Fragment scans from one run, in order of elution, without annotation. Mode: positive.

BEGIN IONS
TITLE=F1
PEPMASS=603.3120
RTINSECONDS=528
585.1192 100
586.1339 34
435.1239 27
559.1464 24
541.1608 21
542.1698 10
587.0979 10
393.1259 7
560.2201 6
436.2309 5
313.0610 4
391.2580 3
394.1496 3
561.2005 2
481.0236 2
515.2181 2
END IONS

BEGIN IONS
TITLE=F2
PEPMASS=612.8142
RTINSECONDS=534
595.1123 100
383.1535 59
577.1223 58
596.0951 31
373.1609 29
401.1545 19
578.1014 18
355.2101 18
559.0986 17
427.1220 13
471.0613 12
384.1700 10
593.0496 9
513.0504 6
534.2095 6
560.1494 5
594.1256 5
374.1349 5
533.1823 5
365.1401 5
356.2614 4
313.1532 4
END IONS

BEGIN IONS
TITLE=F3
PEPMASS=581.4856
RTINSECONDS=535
291.0593 100
563.1165 87
413.1818 62
441.0988 51
273.0773 38
305.1274 36
375.1781 30
564.1235 20
545.1139 15
255.1697 15
425.1282 14
395.1340 14
414.1645 11
292.0798 10
483.1064 10
562.1122 9
442.0624 8
274.1049 7
245.1059 7
167.0326 6
193.0451 5
304.0770 5
END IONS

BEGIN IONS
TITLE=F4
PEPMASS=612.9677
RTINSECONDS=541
595.0855 100
577.1326 58
383.1411 45
593.1277 30
385.1735 27
384.1168 27
373.1480 24
596.0497 21
471.0568 20
579.0629 20
367.1710 19
578.1450 18
401.1622 16
594.1259 13
559.1069 13
513.0534 10
355.1175 9
427.1319 9
366.0963 7
489.0660 6
549.2345 6
313.1988 6
END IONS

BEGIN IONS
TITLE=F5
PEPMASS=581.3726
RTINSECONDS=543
563.1332 100
375.1741 65
413.1240 38
291.0657 37
562.1547 32
564.1406 24
441.0949 23
305.1250 16
273.0777 14
376.1747 13
546.0985 10
414.1243 10
539.0775 10
395.1608 9
317.0370 9
349.0715 8
545.2777 8
423.0359 8
521.9310 8
560.2981 8
425.1517 7
442.0396 6
END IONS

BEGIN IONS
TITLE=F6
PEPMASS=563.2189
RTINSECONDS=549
371.1247 100
545.1228 83
493.1206 47
475.0679 35
546.1310 35
423.0913 25
353.0517 22
273.0761 18
249.0610 17
543.1661 15
330.0884 14
544.1754 13
372.1348 12
275.1100 11
494.1153 11
476.1168 10
354.1669 8
331.0403 8
313.0805 8
203.0786 7
303.0795 6
519.2832 6
END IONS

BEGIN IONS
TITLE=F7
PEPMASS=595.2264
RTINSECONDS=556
577.1188 100
578.0940 25
367.1288 24
409.1400 24
427.1550 22
559.1002 7
368.1431 7
410.1353 7
535.1074 7
391.1738 6
287.0486 6
291.0833 6
305.0776 5
428.1646 5
385.1458 4
579.1029 3
560.1130 3
575.1443 3
553.1322 2
365.1713 2
END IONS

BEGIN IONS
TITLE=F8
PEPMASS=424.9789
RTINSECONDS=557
405.2183 100
407.2643 95
269.1729 63
389.2755 47
211.1040 46
283.0863 31
229.1074 29
408.2555 28
189.0948 27
325.1987 23
406.2585 19
263.0357 19
281.1423 18
339.1223 16
213.1486 16
387.2430 16
406.0141 15
249.0985 14
171.0840 14
267.1082 13
353.1496 13
279.0920 12
END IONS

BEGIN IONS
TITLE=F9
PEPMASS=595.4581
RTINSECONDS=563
577.0959 100
409.1654 82
367.1392 80
427.1371 74
578.0826 25
535.0609 25
368.1303 22
410.1401 21
428.1728 17
559.0912 15
391.1349 8
560.1129 8
321.1061 7
392.1573 6
536.1414 5
385.1412 5
339.0566 4
349.1015 4
531.1351 4
579.1635 4
369.0606 3
357.0682 3
END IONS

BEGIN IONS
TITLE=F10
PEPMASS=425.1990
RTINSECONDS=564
269.1206 100
211.1242 93
405.2075 43
407.2450 41
189.1254 26
389.2184 25
283.1516 23
406.2056 20
353.2025 20
337.1662 19
251.0986 18
319.1805 16
225.0666 15
139.1481 13
265.1309 13
281.0782 12
212.1080 12
270.0808 10
354.2364 10
299.1456 10
267.1274 9
157.1059 9
END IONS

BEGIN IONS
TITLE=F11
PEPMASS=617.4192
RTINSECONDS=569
449.1348 100
599.0835 46
499.3487 29
573.1478 26
450.1391 24
599.9802 16
555.0997 13
598.3045 9
580.3535 8
327.0410 7
582.1484 7
556.1621 7
601.1113 7
451.0518 7
574.0196 5
607.0443 5
598.0540 4
407.1596 4
527.2093 4
421.0979 4
448.1796 4
333.2724 4
END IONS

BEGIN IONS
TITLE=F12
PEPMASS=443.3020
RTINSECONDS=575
425.2360 100
426.2451 25
423.2628 24
285.1224 20
407.2548 19
261.1405 8
424.2518 7
408.2722 5
405.2918 5
337.1957 4
286.1892 4
215.1527 3
227.1386 3
269.1996 3
309.1674 3
283.1544 3
353.1592 3
231.0919 2
299.1514 2
262.0956 2
267.1867 2
END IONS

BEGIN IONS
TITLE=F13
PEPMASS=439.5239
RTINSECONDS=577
421.2096 100
422.2346 30
403.2001 24
275.0749 23
297.1151 21
229.1091 15
423.2516 9
419.2263 8
279.0875 7
257.1468 7
404.2702 7
187.0657 7
351.1511 7
253.1005 6
406.3158 6
333.0852 5
281.1498 5
211.1071 5
420.2027 5
295.0636 5
339.1689 5
276.1278 5
END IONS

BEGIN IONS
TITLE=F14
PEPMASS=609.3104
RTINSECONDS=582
591.0795 100
592.0907 30
305.0642 28
287.0449 17
573.1075 13
303.0457 8
580.2842 8
508.1414 8
574.0787 6
526.1898 5
306.0960 5
480.1526 5
385.1237 4
465.2050 4
509.0761 4
593.1973 4
589.2391 3
386.0231 3
229.0284 3
446.1642 3
304.0356 3
464.1241 3
END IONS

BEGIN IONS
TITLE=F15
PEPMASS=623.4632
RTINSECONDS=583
551.1250 100
423.1281 99
569.1960 84
495.1523 42
369.0652 40
477.1481 39
424.1092 33
605.2594 32
606.1564 26
570.1337 22
441.1268 22
601.1811 19
607.2675 19
567.2429 19
362.9789 14
513.0248 13
354.2841 13
506.6782 13
598.6786 12
496.1473 11
425.1127 10
491.1159 10
END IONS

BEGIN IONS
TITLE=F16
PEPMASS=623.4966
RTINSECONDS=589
423.1664 100
621.3583 87
332.0930 86
605.1172 66
604.1703 63
569.2350 62
273.9610 46
551.1271 44
314.1404 36
606.2590 36
495.1636 33
349.1229 26
524.1438 26
419.2311 25
477.1573 25
564.2319 24
576.2373 23
552.1971 22
607.1238 22
369.0747 18
333.1019 18
605.3672 18
END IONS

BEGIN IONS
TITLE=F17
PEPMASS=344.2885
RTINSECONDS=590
300.2331 100
326.3302 55
282.2709 49
301.2679 24
308.2297 13
270.2688 6
283.3046 6
309.2592 6
156.1116 6
186.2150 4
283.1229 4
188.1670 3
244.9165 3
297.2094 2
324.1817 2
265.2797 2
325.8782 2
END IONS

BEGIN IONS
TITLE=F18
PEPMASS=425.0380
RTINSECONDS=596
229.1679 100
407.2500 86
267.1036 31
408.2368 30
171.1100 27
389.2349 23
169.0870 23
230.1801 19
337.1598 16
209.1005 15
319.1298 13
227.1157 13
323.1561 13
244.1096 13
211.1633 11
283.0967 11
265.1581 10
281.1218 10
406.2850 9
405.2000 9
349.1455 8
325.2418 8
END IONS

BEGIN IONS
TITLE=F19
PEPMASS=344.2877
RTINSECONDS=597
300.2004 100
297.2580 80
325.1387 72
342.3471 69
240.2265 64
326.3422 55
333.1248 48
282.2488 46
324.1712 40
244.8729 34
197.0540 30
298.2635 27
120.0972 19
259.1158 19
249.0531 17
296.1692 15
184.2107 14
330.0207 13
327.2719 12
328.1803 11
332.0531 11
315.0532 10
END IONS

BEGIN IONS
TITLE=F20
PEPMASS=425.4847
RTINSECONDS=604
389.2258 100
267.1240 30
390.2676 27
319.1921 27
407.2485 27
211.1119 14
285.1901 12
339.1625 10
249.1096 10
408.2090 10
243.1218 9
225.1247 9
245.1324 9
265.1182 8
209.1044 8
320.1757 8
405.2343 7
244.1739 7
371.2433 6
301.1065 6
283.1208 6
171.0815 6
END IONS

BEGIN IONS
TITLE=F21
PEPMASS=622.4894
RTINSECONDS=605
384.3430 100
604.2899 60
366.0947 42
385.3481 26
586.3594 18
423.1306 16
366.4120 14
300.2333 11
369.0797 11
328.2430 10
603.1123 10
318.2970 9
367.0961 8
477.2816 8
277.1211 6
605.1139 5
587.2859 5
548.4465 5
607.2806 5
605.3132 5
319.1293 5
282.1945 5
END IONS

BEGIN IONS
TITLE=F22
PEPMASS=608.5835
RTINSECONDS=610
352.1039 100
590.3849 61
398.3874 36
380.3078 32
572.3639 25
353.1150 22
399.3438 16
591.3606 14
573.3593 10
310.1386 8
328.3056 5
362.4413 5
381.2901 4
300.2365 4
400.4173 3
319.2267 3
553.6469 3
564.0734 3
END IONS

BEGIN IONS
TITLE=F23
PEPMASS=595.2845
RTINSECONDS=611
427.1290 100
577.1237 22
409.1284 22
428.1343 19
410.1345 6
559.0775 5
578.0902 5
357.0896 3
429.0428 3
367.0730 2
END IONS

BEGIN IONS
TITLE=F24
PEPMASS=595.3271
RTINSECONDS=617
427.1448 100
577.1567 37
409.1372 36
428.1250 21
410.0865 11
559.1432 10
578.0680 10
367.1208 5
305.0750 4
391.1524 4
531.1401 3
541.1591 3
560.0297 3
576.2714 3
411.0626 3
399.0113 2
291.0373 2
387.2335 2
349.1777 2
END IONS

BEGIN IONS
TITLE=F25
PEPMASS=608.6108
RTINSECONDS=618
352.1012 100
590.4006 73
591.1969 61
589.2587 50
380.3441 39
398.3748 38
403.1554 35
353.1107 22
572.3789 21
453.1731 19
314.3648 16
580.3895 14
592.3871 14
409.3032 13
598.0594 13
300.3152 12
399.3701 11
313.1233 10
588.2546 9
563.1289 9
505.6020 9
574.2581 8
END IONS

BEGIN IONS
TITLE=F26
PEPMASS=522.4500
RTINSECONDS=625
184.0414 100
504.3037 73
505.2919 23
315.0928 15
503.2028 10
391.2294 8
512.1614 6
267.1535 5
184.9495 5
351.0908 4
461.3022 4
477.9615 4
373.2654 4
268.0533 4
477.5183 3
480.9571 3
472.4772 3
485.2238 3
477.1564 3
506.4348 3
491.4131 3
487.1407 3
END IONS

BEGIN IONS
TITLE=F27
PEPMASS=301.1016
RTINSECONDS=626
245.0824 100
282.2689 56
171.0023 32
283.0651 19
255.0875 16
193.0223 16
271.2318 15
270.2351 14
239.0530 10
210.0845 9
265.0959 7
246.0838 7
113.9910 6
100.1067 6
265.2401 5
223.0845 4
111.1468 4
209.0527 4
256.1463 3
196.9591 3
171.9902 3
211.0217 3
END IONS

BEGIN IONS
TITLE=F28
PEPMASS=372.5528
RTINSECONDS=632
300.2131 100
116.1319 93
282.2767 36
354.2999 28
301.2751 25
117.1290 7
336.3447 7
355.2791 7
283.2063 5
284.2309 5
265.2148 4
355.0175 3
302.2129 2
292.0843 2
END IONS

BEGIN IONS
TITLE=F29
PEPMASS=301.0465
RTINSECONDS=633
282.2737 100
270.2473 67
283.2874 35
281.1758 18
263.9866 13
265.2027 12
254.2617 11
255.1698 10
259.1349 10
235.2118 8
245.0759 7
239.1614 7
247.1179 6
253.0493 6
284.2415 6
252.2985 6
264.1978 6
271.1722 6
240.1953 5
272.1360 5
263.1849 4
269.1162 4
END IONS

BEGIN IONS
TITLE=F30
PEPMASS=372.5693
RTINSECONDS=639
354.3068 100
116.1460 31
300.2314 29
282.2642 13
355.3270 13
283.2503 13
301.2075 6
284.2457 5
265.2633 4
353.2666 3
310.2932 3
268.2634 3
266.2214 3
109.0793 3
316.1467 2
END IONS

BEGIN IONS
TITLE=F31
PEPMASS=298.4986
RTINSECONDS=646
279.2601 100
282.3028 81
261.3034 78
268.3031 62
262.2090 56
182.9282 39
195.1442 37
137.1422 12
269.9844 8
270.2164 8
279.7598 2
END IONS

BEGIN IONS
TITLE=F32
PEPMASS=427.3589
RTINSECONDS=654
409.2824 100
283.1051 31
410.2957 31
339.1860 25
287.1185 20
285.1313 19
261.0750 16
369.2296 13
271.1417 13
284.0714 12
340.2281 12
269.0510 10
191.0970 9
391.2836 9
123.1330 9
325.1194 9
267.0675 8
293.1544 7
265.1079 7
373.3280 6
141.1411 6
231.0263 6
END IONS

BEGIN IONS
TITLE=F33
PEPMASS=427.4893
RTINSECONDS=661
409.2723 100
407.2774 78
283.1545 52
408.2621 50
301.1460 41
255.1851 36
410.2896 35
369.2143 32
285.1447 24
389.2662 22
287.1812 17
261.1284 16
269.1721 16
302.1027 16
267.1486 16
284.1104 14
339.1655 13
265.1225 13
309.2360 12
271.1081 12
123.1120 11
391.1808 11
END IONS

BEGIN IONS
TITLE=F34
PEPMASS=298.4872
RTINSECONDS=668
233.2344 100
111.1272 86
279.1445 86
143.0219 45
281.2101 44
201.9906 43
193.0532 42
270.2720 38
263.1064 34
253.1376 34
213.9111 32
280.8657 32
282.2718 32
213.0928 27
289.7094 25
240.2443 23
214.2163 22
219.0535 21
277.1158 20
196.9590 20
180.9908 20
261.0920 19
END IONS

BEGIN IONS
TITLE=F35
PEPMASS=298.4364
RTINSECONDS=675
261.1335 100
279.2856 51
233.2427 50
243.1449 46
280.1718 41
278.1469 40
163.0467 30
278.9906 30
270.3162 28
268.1897 25
172.9752 24
135.0502 20
124.1156 19
235.0532 19
157.0529 18
121.1158 18
213.9904 17
283.0424 16
109.0834 16
100.0721 16
153.0013 16
272.9905 15
END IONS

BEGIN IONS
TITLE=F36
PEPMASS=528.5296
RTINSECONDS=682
510.3851 100
511.3298 45
273.1097 14
509.2637 9
512.3561 9
255.0790 5
172.0861 5
447.2229 4
483.3415 4
154.0603 4
206.0640 3
171.1330 3
486.1891 3
177.1029 2
422.2003 2
501.3327 2
477.1078 2
491.1744 2
482.2028 2
481.2270 2
END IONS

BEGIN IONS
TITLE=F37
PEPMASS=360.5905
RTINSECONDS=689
268.2810 100
269.2837 19
341.2933 6
289.0741 3
342.1813 3
351.0531 3
324.3009 2
END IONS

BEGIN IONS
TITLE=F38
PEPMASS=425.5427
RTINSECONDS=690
407.2740 100
365.1819 41
408.2555 38
406.2537 35
389.2885 17
409.2710 15
337.2302 15
281.1555 13
283.0952 10
380.3432 8
285.1208 8
175.0686 7
364.1699 7
311.1327 7
243.0748 7
391.2674 7
323.1672 7
379.2715 7
301.1837 6
355.2830 6
366.2138 6
201.1737 6
END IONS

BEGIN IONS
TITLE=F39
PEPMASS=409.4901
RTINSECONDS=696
267.1530 100
309.1867 51
391.2594 34
213.0652 26
321.1935 21
268.1217 18
295.1575 16
195.0790 13
251.1568 13
265.1077 11
263.1385 11
211.1233 10
310.2101 10
307.1441 9
291.1709 9
214.0873 7
223.1181 7
392.2875 6
249.1313 6
185.1158 6
227.1291 6
322.2068 6
END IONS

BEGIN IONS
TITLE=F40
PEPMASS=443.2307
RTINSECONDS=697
425.2776 100
423.2960 77
426.2727 42
407.2577 31
153.0268 26
205.1370 22
424.2074 21
397.2734 19
207.1570 19
135.1038 18
408.2062 18
409.2147 16
325.2400 14
379.3241 14
405.2679 14
220.9997 13
229.1489 13
249.1465 12
406.2784 11
382.3018 10
245.0892 10
398.4474 9
END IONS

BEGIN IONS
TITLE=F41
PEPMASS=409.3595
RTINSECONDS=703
267.1444 100
268.1186 23
391.2840 19
213.1241 12
309.2155 11
269.1581 10
265.1658 9
321.1841 8
209.0963 8
249.1037 7
251.1305 6
171.0635 5
295.1692 5
389.2035 4
263.1655 4
223.1695 4
390.2329 4
195.0878 4
239.1153 4
227.1025 4
281.1329 4
392.2013 4
END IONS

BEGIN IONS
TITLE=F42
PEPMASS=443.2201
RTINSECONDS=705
311.2569 100
423.2365 97
425.2271 82
405.2353 57
424.2948 39
387.2200 30
369.2992 23
243.1406 22
225.1042 21
409.2615 21
261.1132 18
301.1576 18
426.3254 17
265.1177 16
241.1256 15
299.1284 15
317.1741 14
246.9927 14
335.0913 14
406.2487 13
407.2031 13
227.0832 13
END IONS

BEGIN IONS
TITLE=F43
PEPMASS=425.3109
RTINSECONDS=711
407.1394 100
408.2587 29
389.0950 21
409.2842 16
365.1826 15
229.0399 13
405.2438 13
335.1248 11
231.0518 11
325.1661 11
389.2954 9
265.1705 9
287.1613 8
341.1597 8
319.1794 7
281.1032 7
353.3105 7
323.1186 7
327.1816 7
406.1301 7
381.3619 6
310.2094 6
END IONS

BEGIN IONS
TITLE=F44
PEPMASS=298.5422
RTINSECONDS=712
159.0796 100
279.0833 96
235.1467 72
280.0102 60
287.3344 56
281.0089 54
269.1538 47
137.1426 43
253.2717 36
239.0510 34
256.8969 33
179.1471 33
119.0189 32
122.8678 27
269.3050 27
206.9903 24
209.0533 23
284.2071 22
296.3033 21
123.0911 20
268.2092 18
139.0830 16
END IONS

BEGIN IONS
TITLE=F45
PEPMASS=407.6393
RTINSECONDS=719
267.0985 100
173.0553 30
389.2513 21
268.1460 17
263.0948 11
249.1333 8
265.1390 8
319.1676 8
305.1150 7
223.0915 7
239.1356 7
211.0751 6
379.3208 6
391.2246 5
390.3404 5
171.0922 5
123.1123 5
253.0894 4
225.0578 4
213.0319 4
295.1424 4
199.0735 4
END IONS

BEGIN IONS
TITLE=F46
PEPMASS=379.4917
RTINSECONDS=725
253.1597 100
309.1914 93
295.1576 85
145.0893 45
323.2389 26
199.0973 23
213.1361 20
310.2088 19
267.1287 19
185.1285 18
296.1890 18
147.0705 17
131.0795 17
171.0391 16
143.1086 15
255.1996 15
159.0659 15
283.1609 14
215.1786 14
239.1983 13
281.2084 12
201.1046 12
END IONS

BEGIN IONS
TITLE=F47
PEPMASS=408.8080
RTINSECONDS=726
173.0554 100
265.0928 42
267.1308 42
251.1326 35
171.0743 28
211.1016 28
213.0683 26
391.2862 26
249.1057 23
321.1689 21
195.0346 21
197.1107 21
209.1129 20
199.0334 18
223.0544 18
237.1100 18
227.1349 16
145.0948 14
239.0546 13
303.1518 13
187.1367 13
263.1696 12
END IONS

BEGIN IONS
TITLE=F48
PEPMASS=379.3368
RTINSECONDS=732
159.1219 100
253.1462 99
171.1354 97
309.2195 65
157.1142 53
295.1793 45
251.1364 39
293.1352 37
199.1291 31
197.1055 29
213.1630 25
145.0598 24
185.1501 19
283.2195 18
254.1052 17
307.1887 15
211.1115 14
155.0168 14
252.1372 14
160.1544 14
225.1760 12
255.1909 12
END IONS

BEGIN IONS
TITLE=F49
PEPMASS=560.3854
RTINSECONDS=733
542.3171 100
427.2791 54
543.2689 46
409.2184 24
393.2240 19
428.2776 18
401.2747 18
391.2668 15
348.2548 13
383.2198 13
392.2694 12
308.0935 10
544.3323 10
381.3151 10
516.0863 8
524.2928 7
364.2325 7
292.2307 6
410.3424 6
518.3219 5
267.1302 5
514.0100 5
END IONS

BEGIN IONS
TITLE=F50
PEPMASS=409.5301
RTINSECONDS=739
269.1572 100
211.1666 64
270.1443 21
391.2639 21
267.1849 13
212.1551 12
251.1438 12
285.1729 7
321.1661 7
213.1189 6
392.2394 6
245.1372 6
227.1591 6
225.1047 5
199.1280 5
175.1374 5
265.1799 5
187.1077 5
281.1585 4
241.1318 4
133.1370 4
266.1564 4
END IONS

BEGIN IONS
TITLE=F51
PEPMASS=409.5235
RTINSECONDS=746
269.1433 100
211.1401 58
391.2791 20
270.1470 15
251.1307 15
212.0903 11
267.1047 9
225.1625 7
285.1296 6
199.1276 6
265.0828 6
392.2686 6
321.0857 6
245.1252 6
175.0665 6
195.0756 5
227.0568 5
253.1344 4
155.0863 4
295.1783 4
213.1200 4
254.1306 4
END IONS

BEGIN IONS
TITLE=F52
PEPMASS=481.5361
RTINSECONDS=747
355.2016 100
356.1682 28
453.2967 16
407.1659 3
461.1111 3
463.2245 3
357.1545 2
465.2606 2
END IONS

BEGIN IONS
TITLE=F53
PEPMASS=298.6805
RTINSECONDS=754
255.0968 100
279.1317 61
208.1467 55
123.1467 34
193.1466 34
133.0268 29
216.0212 26
261.2096 25
119.9901 24
215.0535 22
228.9593 22
252.8681 20
185.0693 20
197.1470 20
281.0530 16
269.2092 16
161.0201 13
282.1477 12
155.0842 11
277.0825 10
186.9272 9
END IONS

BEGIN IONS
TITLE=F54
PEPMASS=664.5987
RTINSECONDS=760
662.3895 100
334.1334 65
549.2991 63
543.3181 55
607.3054 50
336.1583 44
551.2643 31
335.1624 28
644.3293 28
645.3080 27
647.2419 20
550.2710 19
646.4076 18
544.4086 18
449.2058 16
337.1455 14
616.9589 10
608.3376 10
332.0557 10
621.3475 9
647.5109 9
630.4554 9
END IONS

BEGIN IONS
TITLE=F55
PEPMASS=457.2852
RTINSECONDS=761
439.2675 100
421.2446 63
440.2250 34
438.2762 28
422.3174 23
398.3404 22
200.2082 18
247.0801 17
297.0888 15
245.0079 13
411.1919 12
300.2810 11
437.1785 9
399.2589 8
441.2229 8
341.1206 7
376.0744 7
339.1843 7
229.0770 7
298.0496 6
205.0518 6
369.0672 5
END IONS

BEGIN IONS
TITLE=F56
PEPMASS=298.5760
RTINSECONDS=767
280.1579 100
256.3030 64
145.0763 59
237.1780 56
265.1464 56
250.9595 56
238.9593 55
281.0530 51
268.2094 50
229.1779 49
193.1395 48
261.0530 46
227.0226 45
140.8971 42
247.2718 42
279.0825 39
197.0530 37
211.0904 37
270.2466 36
169.1469 35
185.1616 35
215.2450 35
END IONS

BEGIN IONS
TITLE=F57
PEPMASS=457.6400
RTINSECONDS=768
366.4051 100
212.1812 20
438.3231 15
439.2554 10
440.2795 5
412.2670 3
411.1863 3
331.0775 3
213.2188 2
441.1697 2
421.4072 2
242.0541 2
359.1545 2
376.0683 2
END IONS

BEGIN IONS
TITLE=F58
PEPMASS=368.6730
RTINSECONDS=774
324.3896 100
296.2865 49
339.0385 34
297.1678 23
279.1166 23
283.1155 22
205.0242 19
312.2404 18
225.0846 18
238.0844 17
344.9872 16
175.0220 16
109.0840 15
229.0845 15
319.3342 15
203.1158 14
309.3343 14
341.3341 14
255.2093 13
318.2404 12
201.1782 12
227.1783 12
END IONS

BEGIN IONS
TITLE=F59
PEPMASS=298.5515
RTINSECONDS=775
102.0529 100
242.2720 76
256.1702 73
255.1775 67
270.0532 59
237.8966 54
180.1468 49
205.0843 38
279.1472 37
173.1937 32
123.0531 31
159.1766 30
221.2087 30
117.1467 27
113.0535 25
278.2401 25
268.1157 21
END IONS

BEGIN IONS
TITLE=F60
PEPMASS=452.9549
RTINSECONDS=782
312.3804 100
313.3568 27
309.1659 26
411.1668 20
413.1635 18
295.1390 12
325.1246 11
310.2654 11
410.1531 10
433.7581 7
184.2338 7
432.3443 6
433.2663 6
435.2680 6
432.9830 6
311.2582 5
431.9251 4
337.1074 3
436.3791 3
430.8841 3
450.8977 3
449.7947 3
END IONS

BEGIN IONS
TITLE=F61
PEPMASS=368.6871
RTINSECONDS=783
296.2900 100
324.3665 88
324.1211 43
351.9921 39
133.1155 28
349.0461 25
349.4067 22
126.0532 21
239.1799 20
323.3142 19
306.9280 18
303.1177 16
249.1192 16
164.2094 16
241.8969 16
350.1521 14
194.9594 14
196.0847 14
321.1475 13
214.9344 13
125.1143 13
205.1166 11
END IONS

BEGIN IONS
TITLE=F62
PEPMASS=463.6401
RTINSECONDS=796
355.1741 100
445.2770 21
356.2005 19
446.2166 7
294.3162 6
375.2315 6
167.0481 6
446.4428 6
447.2191 5
353.2206 5
427.3096 5
296.3153 4
374.3592 4
310.0528 4
299.2075 4
449.2241 4
305.0859 4
334.2717 4
166.0252 4
341.2956 4
426.1551 4
444.0411 3
END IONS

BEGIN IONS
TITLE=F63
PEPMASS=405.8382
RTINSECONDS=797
283.1021 100
365.2476 100
255.0517 61
268.1421 58
281.0612 35
265.1555 28
195.1443 26
225.1200 24
201.1074 24
254.1037 24
171.0650 23
360.2820 22
237.1110 21
263.0888 18
227.0910 17
173.0848 16
387.2062 16
282.0957 16
183.0747 16
239.0923 15
235.0745 14
199.0796 14
END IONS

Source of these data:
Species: Fungi
Instrument: amaZon X
Preparation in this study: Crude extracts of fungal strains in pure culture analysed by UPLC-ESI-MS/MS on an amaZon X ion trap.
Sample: material: crude extract of pure fungal culture; setting: root endosphere isolate; method: UPLC-ESI-MS/MS, amaZon X
Data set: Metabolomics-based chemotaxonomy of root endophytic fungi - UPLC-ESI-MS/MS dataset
